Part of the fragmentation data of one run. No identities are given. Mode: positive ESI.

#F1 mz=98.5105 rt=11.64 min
80.973, 4
86.004, 5
87.005, 100
90.949, 9
96.010, 58
97.010, 6

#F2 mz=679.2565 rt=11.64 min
107.941, 5
179.106, 6
337.107, 56
338.111, 7
365.084, 16
365.131, 100
366.140, 18
367.179, 6
429.266, 8
445.722, 6
450.815, 5
464.091, 10
481.969, 6
504.739, 6
520.694, 5
531.271, 9
572.351, 9
594.837, 10
596.594, 9
600.749, 6
613.643, 6
635.965, 5

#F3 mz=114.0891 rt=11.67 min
74.938, 6
90.926, 6
90.948, 100
100.943, 23
108.953, 12
114.090, 52

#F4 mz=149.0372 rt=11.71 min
105.033, 100
106.036, 19
107.079, 9
108.913, 8
115.960, 9
132.005, 9
133.969, 8
134.095, 11
135.101, 27
140.948, 14

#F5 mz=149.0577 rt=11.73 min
105.033, 22
110.937, 1
134.086, 2
135.104, 3
149.059, 100

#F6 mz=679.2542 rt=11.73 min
140.072, 11
253.020, 7
325.777, 8
337.104, 84
338.114, 23
339.106, 7
365.138, 100
365.205, 10
366.136, 25
376.325, 8
390.863, 8
492.751, 11
510.507, 13
546.764, 8
598.983, 11
609.738, 12
616.685, 7
622.022, 9
622.867, 17
623.628, 8
632.241, 8
658.411, 8

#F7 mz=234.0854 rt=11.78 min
105.029, 41
136.979, 51
170.920, 44
178.999, 31
186.938, 42
188.923, 100
209.168, 51
210.934, 37
211.941, 92
211.975, 28
213.983, 23
219.878, 33
227.953, 81
234.082, 99

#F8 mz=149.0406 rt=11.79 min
83.958, 10
104.009, 8
105.012, 7
105.035, 100
106.034, 8
135.090, 7

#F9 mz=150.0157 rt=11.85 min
97.055, 10
105.032, 100
107.951, 8
131.927, 8
132.005, 20
135.098, 15
150.016, 13

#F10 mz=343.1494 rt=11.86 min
105.034, 22
163.076, 100
164.079, 10

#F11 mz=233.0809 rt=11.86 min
105.035, 16
134.920, 5
143.998, 4
158.926, 4
167.025, 5
178.971, 3
179.003, 4
197.006, 5
211.938, 5
214.104, 3
215.028, 3
229.960, 4
233.079, 100

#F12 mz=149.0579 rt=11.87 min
77.037, 1
80.993, 1
90.908, 1
96.053, 1
105.033, 14
117.964, 1
130.010, 1
135.105, 2
146.047, 1
149.060, 100

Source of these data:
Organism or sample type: Homo sapiens
MS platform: maXis
Material: feces
Study: Danone fermentation study
